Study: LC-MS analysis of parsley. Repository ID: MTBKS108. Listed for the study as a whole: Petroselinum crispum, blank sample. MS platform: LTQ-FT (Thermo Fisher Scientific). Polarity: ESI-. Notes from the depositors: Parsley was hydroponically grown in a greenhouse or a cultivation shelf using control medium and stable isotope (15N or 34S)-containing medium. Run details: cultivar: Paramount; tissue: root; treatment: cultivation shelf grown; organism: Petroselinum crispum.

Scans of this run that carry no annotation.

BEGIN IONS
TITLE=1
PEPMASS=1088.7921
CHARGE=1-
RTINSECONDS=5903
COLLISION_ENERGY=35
477.431 4
563.700 2
594.523 6
701.311 4
712.940 4
722.553 12
729.366 7
741.705 46
863.670 3
955.370 5
1043.105 100
1043.779 26
1045.598 19
1049.907 2
1053.873 8
1071.880 22
END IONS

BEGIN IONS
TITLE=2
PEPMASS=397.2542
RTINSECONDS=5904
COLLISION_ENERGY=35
150.086 3
195.002 3
229.098 3
263.226 3
265.326 2
273.250 5
284.898 4
313.311 4
317.277 6
319.007 3
325.194 10
343.337 100
350.932 3
353.396 61
354.340 16
367.427 11
369.133 7
373.433 4
379.329 76
379.965 3
383.123 4
393.163 5
END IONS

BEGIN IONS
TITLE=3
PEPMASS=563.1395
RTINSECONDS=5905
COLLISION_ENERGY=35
269.023 100
335.948 2
431.252 17
515.850 2
519.284 7
545.646 4
END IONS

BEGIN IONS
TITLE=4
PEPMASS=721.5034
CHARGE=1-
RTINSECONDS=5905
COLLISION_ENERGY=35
255.273 100
350.238 2
381.206 2
390.853 2
391.481 4
449.019 5
460.828 5
465.494 9
469.534 2
483.283 21
493.256 2
559.819 4
647.385 2
659.663 5
660.329 3
667.588 4
674.884 8
675.577 7
677.618 3
682.008 6
682.723 7
685.405 5
696.051 6
702.962 10
703.760 2
719.258 3
END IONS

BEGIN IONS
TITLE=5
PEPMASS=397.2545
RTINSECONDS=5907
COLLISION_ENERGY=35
194.946 4
197.114 3
232.971 2
252.313 3
269.243 5
278.282 4
298.251 5
312.822 14
319.391 8
322.313 8
323.327 15
324.894 48
335.256 4
337.146 2
343.416 94
353.347 84
354.255 8
355.017 2
357.210 5
358.305 2
361.322 4
367.409 10
374.460 6
377.308 13
379.396 100
380.169 14
382.245 11
END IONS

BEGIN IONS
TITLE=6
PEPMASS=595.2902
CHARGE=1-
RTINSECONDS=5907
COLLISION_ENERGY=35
201.053 6
222.961 55
225.197 5
241.122 85
275.297 7
299.216 4
315.179 98
333.069 16
339.307 5
407.421 10
430.245 11
436.417 16
440.145 4
457.361 6
504.447 8
505.911 9
508.328 4
523.170 16
527.446 37
531.053 50
536.505 5
539.335 9
541.141 18
549.262 21
550.567 23
551.530 14
557.392 30
559.669 19
561.823 19
563.548 38
567.595 5
577.553 100
578.653 21
579.584 12
580.544 10
589.292 6
END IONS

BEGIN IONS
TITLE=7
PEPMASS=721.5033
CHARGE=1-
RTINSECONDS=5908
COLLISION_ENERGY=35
255.319 100
391.274 28
440.325 6
465.375 14
482.955 5
513.203 3
553.201 2
573.059 3
583.769 4
589.553 5
591.671 2
606.043 4
617.523 11
631.817 7
635.177 3
637.445 3
652.698 5
659.342 4
667.320 7
677.568 8
693.044 8
702.885 4
703.498 9
704.112 5
END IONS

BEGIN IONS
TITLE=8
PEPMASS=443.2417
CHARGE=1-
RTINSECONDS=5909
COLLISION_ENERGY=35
142.960 10
152.989 17
155.168 10
157.099 8
165.142 15
200.971 11
205.141 15
221.149 10
229.083 7
233.097 6
253.070 17
261.095 8
272.198 13
293.114 15
297.263 5
317.211 32
333.316 12
334.871 34
337.287 28
339.198 8
353.310 74
355.441 29
359.152 16
369.286 12
370.262 9
373.333 25
387.435 100
388.354 16
393.049 6
397.222 90
399.198 74
407.431 96
413.382 29
424.155 6
425.312 96
428.366 9
END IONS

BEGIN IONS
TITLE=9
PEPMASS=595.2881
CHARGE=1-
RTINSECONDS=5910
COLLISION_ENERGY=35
223.026 66
241.053 82
256.137 14
259.067 23
279.266 35
299.175 8
315.231 100
333.303 13
343.085 8
375.689 11
409.273 9
436.440 15
437.398 15
466.062 9
474.392 8
475.229 9
493.519 9
521.259 8
523.214 12
527.346 10
531.128 39
533.228 16
536.320 25
539.488 8
541.320 32
549.507 34
550.890 36
551.647 13
556.490 9
559.444 15
568.741 12
569.425 12
576.432 20
577.432 54
578.310 29
585.274 9
END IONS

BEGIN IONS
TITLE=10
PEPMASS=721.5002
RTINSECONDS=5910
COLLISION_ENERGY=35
287.165 14
293.326 9
327.211 8
351.310 15
379.293 29
391.372 100
397.721 23
425.226 11
447.687 11
464.529 8
465.779 61
467.403 14
487.553 22
489.450 10
503.114 19
517.246 18
537.557 7
541.311 11
544.865 21
547.054 18
557.700 13
569.157 37
585.280 9
593.133 51
609.248 8
617.527 11
618.618 8
621.799 15
636.389 10
643.075 10
645.324 8
659.055 11
675.178 9
677.380 43
703.564 47
704.650 17
END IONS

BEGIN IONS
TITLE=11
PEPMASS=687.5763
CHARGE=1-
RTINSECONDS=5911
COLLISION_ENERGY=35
275.017 4
285.074 2
495.510 3
501.377 6
585.177 3
625.412 2
626.131 2
627.397 6
641.630 100
643.471 12
649.224 4
655.654 3
668.917 4
669.639 3
670.285 8
END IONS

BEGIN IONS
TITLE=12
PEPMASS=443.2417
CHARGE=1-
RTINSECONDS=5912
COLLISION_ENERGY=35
155.002 6
178.900 15
192.877 9
211.136 7
227.237 15
249.218 13
253.241 5
257.305 12
259.143 8
277.320 10
284.922 20
289.127 10
293.037 17
313.110 8
324.150 8
325.392 5
330.152 4
335.382 17
339.384 21
351.345 5
353.331 43
355.248 15
357.382 9
358.275 9
371.392 7
388.785 21
390.302 8
399.184 21
401.258 12
407.480 31
411.449 5
415.057 17
424.513 57
425.253 100
425.950 16
427.349 18
END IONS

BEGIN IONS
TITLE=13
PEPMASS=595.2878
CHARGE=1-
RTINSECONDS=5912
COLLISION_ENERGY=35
210.086 3
222.999 46
241.073 62
258.991 8
265.220 9
300.239 4
309.219 14
310.325 3
315.144 100
333.097 23
339.189 10
345.052 4
349.399 6
355.266 10
365.342 7
379.861 7
381.400 3
436.327 4
504.445 10
505.200 4
523.710 5
527.424 39
531.163 44
533.614 27
537.435 20
539.479 3
541.410 37
549.092 10
550.259 7
551.342 41
557.289 6
562.643 3
577.163 56
577.793 34
578.492 16
579.319 11
END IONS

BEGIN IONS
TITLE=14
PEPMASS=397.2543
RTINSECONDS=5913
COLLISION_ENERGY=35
125.959 10
154.992 4
171.005 3
179.145 5
194.869 4
217.209 3
226.991 10
251.214 6
292.152 2
292.987 2
307.332 13
311.121 2
325.388 53
335.334 16
337.272 6
343.333 76
351.131 3
353.165 28
353.961 11
355.180 4
359.235 27
360.734 7
361.373 5
367.376 5
377.351 7
378.074 4
379.229 100
380.076 25
END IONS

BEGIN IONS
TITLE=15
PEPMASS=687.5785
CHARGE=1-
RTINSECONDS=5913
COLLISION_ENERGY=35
416.974 2
425.281 2
432.943 2
487.329 3
488.800 3
491.403 8
563.209 3
601.192 2
618.547 2
622.940 3
625.834 6
641.727 100
644.491 4
669.269 20
670.271 5
671.156 6
END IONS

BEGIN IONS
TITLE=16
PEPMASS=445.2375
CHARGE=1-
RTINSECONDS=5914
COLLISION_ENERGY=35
131.061 5
169.183 3
177.179 3
184.943 3
192.875 5
235.156 3
252.904 8
259.287 15
277.297 2
294.861 7
304.309 4
310.276 6
347.076 3
348.108 2
353.412 8
359.363 2
374.209 6
381.070 100
387.177 4
388.287 6
389.260 16
400.651 8
401.485 19
403.236 6
407.433 11
409.243 13
415.350 3
417.393 6
426.809 15
427.515 21
428.390 3
440.116 4
END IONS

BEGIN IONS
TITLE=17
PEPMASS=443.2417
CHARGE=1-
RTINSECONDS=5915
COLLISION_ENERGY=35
176.114 5
179.052 7
187.145 5
199.184 6
277.182 13
281.127 10
293.007 8
299.026 5
317.359 10
321.187 16
327.355 6
330.364 6
340.840 7
351.335 9
353.349 38
355.324 8
359.125 8
363.425 7
369.301 16
370.190 16
375.095 29
379.403 6
381.335 20
387.446 100
388.393 13
390.279 8
397.231 17
398.896 14
401.372 5
403.139 13
405.169 14
407.196 39
413.828 5
415.442 9
425.143 62
443.242 9
END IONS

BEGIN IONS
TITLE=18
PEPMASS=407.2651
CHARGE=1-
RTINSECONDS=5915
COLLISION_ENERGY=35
389.348 100
END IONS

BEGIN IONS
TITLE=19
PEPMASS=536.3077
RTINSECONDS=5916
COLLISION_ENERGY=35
210.186 16
248.032 7
253.111 17
266.121 11
287.243 14
288.349 10
297.115 12
307.177 4
326.366 11
346.285 5
355.019 29
361.830 19
371.433 7
385.204 20
438.388 19
440.439 12
461.650 19
462.498 38
468.226 27
490.124 41
492.022 19
492.680 11
493.524 15
498.398 12
499.065 13
500.126 8
502.684 6
504.846 17
506.573 36
518.269 93
519.531 100
520.497 16
521.607 58
534.514 29
END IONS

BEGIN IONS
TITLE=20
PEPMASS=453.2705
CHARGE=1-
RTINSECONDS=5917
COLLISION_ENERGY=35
407.358 100
435.071 6
END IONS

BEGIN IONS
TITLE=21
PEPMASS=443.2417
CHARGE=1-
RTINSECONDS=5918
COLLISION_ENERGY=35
136.891 6
162.975 7
185.188 4
217.240 3
235.146 4
239.192 3
241.953 2
254.319 3
263.032 3
264.301 8
267.153 4
277.319 12
283.255 2
287.092 5
291.276 5
314.892 2
329.206 6
337.338 6
341.288 5
345.170 7
353.396 19
365.311 3
369.118 10
371.161 4
381.146 100
388.214 2
389.205 6
397.344 3
399.404 6
407.159 6
409.457 6
417.461 3
426.280 5
427.434 41
438.198 6
END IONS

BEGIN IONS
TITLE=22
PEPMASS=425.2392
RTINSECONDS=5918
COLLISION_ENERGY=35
128.941 5
134.951 10
149.057 2
185.142 5
203.134 15
204.909 14
213.107 5
259.207 30
267.058 4
276.010 4
280.165 7
281.340 23
283.299 12
288.359 6
292.795 9
295.236 4
335.314 14
337.131 5
341.147 55
347.357 7
365.389 19
366.303 4
368.247 4
371.246 27
379.168 88
381.237 53
382.010 16
389.128 10
395.317 6
396.362 5
397.431 6
405.005 24
406.243 35
407.359 100
408.178 10
415.714 4
END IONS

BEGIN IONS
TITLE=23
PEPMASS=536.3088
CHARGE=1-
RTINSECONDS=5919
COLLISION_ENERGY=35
259.745 35
262.205 12
286.068 12
300.191 22
300.914 14
336.354 28
339.660 24
364.880 9
388.386 13
395.996 10
420.090 5
422.454 10
436.485 21
444.055 100
448.385 5
450.267 19
468.412 58
479.863 15
490.492 48
491.564 8
492.597 73
494.088 71
498.278 92
499.222 51
509.488 44
513.772 7
517.560 28
518.607 30
519.322 89
521.633 61
END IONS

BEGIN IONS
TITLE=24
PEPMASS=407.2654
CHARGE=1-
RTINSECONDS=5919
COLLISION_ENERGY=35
389.343 100
END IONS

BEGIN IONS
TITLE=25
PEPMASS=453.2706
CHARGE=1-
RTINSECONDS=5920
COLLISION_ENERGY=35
407.343 100
435.163 4
END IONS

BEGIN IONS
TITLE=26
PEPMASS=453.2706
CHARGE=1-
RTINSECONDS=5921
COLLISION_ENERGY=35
407.289 12
408.433 100
435.485 2
436.135 6
END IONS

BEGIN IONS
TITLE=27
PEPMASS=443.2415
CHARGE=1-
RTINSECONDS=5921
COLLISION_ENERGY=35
174.938 2
202.030 4
210.836 2
259.122 8
280.268 5
289.142 2
306.055 4
317.197 2
332.322 4
337.109 5
339.405 8
343.234 2
345.134 9
350.860 2
353.437 4
357.214 2
359.682 7
373.308 4
375.365 3
377.086 4
381.139 100
387.924 14
389.317 12
399.432 4
401.414 15
403.374 4
408.393 3
409.256 6
411.277 4
417.452 14
418.280 4
425.659 3
427.437 24
437.336 2
END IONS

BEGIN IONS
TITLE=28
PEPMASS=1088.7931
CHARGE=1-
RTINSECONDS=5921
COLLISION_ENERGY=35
495.306 32
551.639 10
616.253 39
673.289 13
713.431 67
727.221 47
740.952 32
758.633 100
759.275 14
759.934 19
766.449 7
980.901 15
1043.662 66
1062.604 44
1071.084 15
1074.361 87
END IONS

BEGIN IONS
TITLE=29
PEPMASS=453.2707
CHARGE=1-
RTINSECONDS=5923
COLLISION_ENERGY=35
407.395 100
435.084 4
END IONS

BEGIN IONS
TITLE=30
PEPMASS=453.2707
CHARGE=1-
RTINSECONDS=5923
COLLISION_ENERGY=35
407.457 10
408.412 100
436.363 3
END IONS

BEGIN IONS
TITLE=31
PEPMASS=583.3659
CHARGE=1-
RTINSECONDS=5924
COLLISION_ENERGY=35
173.066 15
210.922 14
269.277 13
315.330 21
319.248 13
323.666 9
345.090 10
375.106 16
387.414 18
398.346 16
400.485 13
416.335 33
419.363 11
439.496 18
441.338 11
450.414 16
454.743 51
461.487 11
463.349 27
467.508 19
473.330 16
477.083 40
481.164 98
501.036 14
511.288 17
521.796 8
524.680 10
527.410 9
537.042 24
537.644 23
539.579 63
540.345 82
551.263 23
564.982 70
565.629 100
566.233 37
END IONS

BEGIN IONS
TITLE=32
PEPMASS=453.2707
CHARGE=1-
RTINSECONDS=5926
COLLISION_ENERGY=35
407.659 21
408.341 100
436.258 4
END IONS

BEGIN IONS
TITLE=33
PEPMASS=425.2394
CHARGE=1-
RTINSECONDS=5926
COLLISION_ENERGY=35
139.148 4
145.826 7
249.206 4
255.113 6
277.296 6
281.350 3
293.021 7
296.129 3
311.204 3
321.246 3
322.826 6
327.340 8
335.346 3
338.887 5
341.157 11
342.324 5
345.309 3
362.414 2
363.752 7
365.766 14
379.288 18
381.375 22
389.287 24
391.274 2
395.248 18
396.014 2
399.070 3
405.409 4
407.333 100
408.286 3
END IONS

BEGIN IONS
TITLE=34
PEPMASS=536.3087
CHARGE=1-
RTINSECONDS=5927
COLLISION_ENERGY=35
207.186 11
241.130 5
254.932 5
268.015 20
281.067 7
282.182 11
282.939 18
298.310 5
328.339 9
329.887 3
339.286 23
360.164 35
415.217 8
422.825 5
446.171 16
447.517 15
448.235 19
452.662 12
462.546 3
464.253 10
465.674 5
468.319 43
474.483 37
490.467 16
491.324 11
492.401 100
493.290 17
494.393 31
496.430 13
498.588 16
499.409 9
500.423 6
516.132 32
517.691 8
518.784 90
521.426 34
END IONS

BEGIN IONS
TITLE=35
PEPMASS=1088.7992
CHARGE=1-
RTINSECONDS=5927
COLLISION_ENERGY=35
693.596 10
713.233 5
713.890 5
715.833 4
717.557 5
741.763 6
758.320 3
759.766 15
828.549 25
836.365 6
837.413 4
897.803 3
908.237 12
919.826 7
981.208 6
1009.710 3
1042.788 8
1043.691 100
1053.757 6
1072.123 15
END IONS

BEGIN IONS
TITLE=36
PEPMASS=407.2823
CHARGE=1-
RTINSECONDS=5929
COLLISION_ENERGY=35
389.342 100
END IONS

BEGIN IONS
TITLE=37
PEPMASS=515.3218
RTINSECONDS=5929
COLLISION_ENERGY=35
171.087 5
172.983 3
186.070 2
251.126 8
265.168 7
266.044 15
281.265 13
304.831 6
339.362 23
347.362 10
403.131 7
415.398 12
429.319 7
432.884 7
435.181 14
439.282 12
453.344 20
455.421 6
469.514 43
471.398 71
472.534 14
478.930 12
481.400 25
487.574 11
497.351 100
498.282 5
500.127 9
END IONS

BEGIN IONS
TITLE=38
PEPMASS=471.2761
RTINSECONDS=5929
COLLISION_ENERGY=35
197.027 2
251.176 2
287.141 5
319.221 100
399.304 6
425.124 4
426.286 11
427.311 21
439.417 4
452.484 6
453.405 9
END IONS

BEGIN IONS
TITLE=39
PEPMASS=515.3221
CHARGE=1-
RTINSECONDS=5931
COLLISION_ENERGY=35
178.990 7
220.872 21
251.175 3
274.993 11
281.349 7
339.303 5
361.172 9
379.255 9
380.927 5
389.360 17
403.478 8
412.195 10
423.481 6
431.863 4
434.193 7
445.259 3
455.544 14
459.115 7
461.453 18
469.513 100
471.706 74
472.682 7
477.512 14
479.316 31
481.864 4
483.372 12
485.389 25
488.096 4
497.368 70
497.987 10
509.419 15
511.137 18
END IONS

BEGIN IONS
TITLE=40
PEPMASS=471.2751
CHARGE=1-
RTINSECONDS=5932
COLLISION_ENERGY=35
197.120 3
236.140 3
251.104 5
319.293 100
399.385 2
426.356 5
427.355 22
439.429 9
452.418 4
453.323 4
END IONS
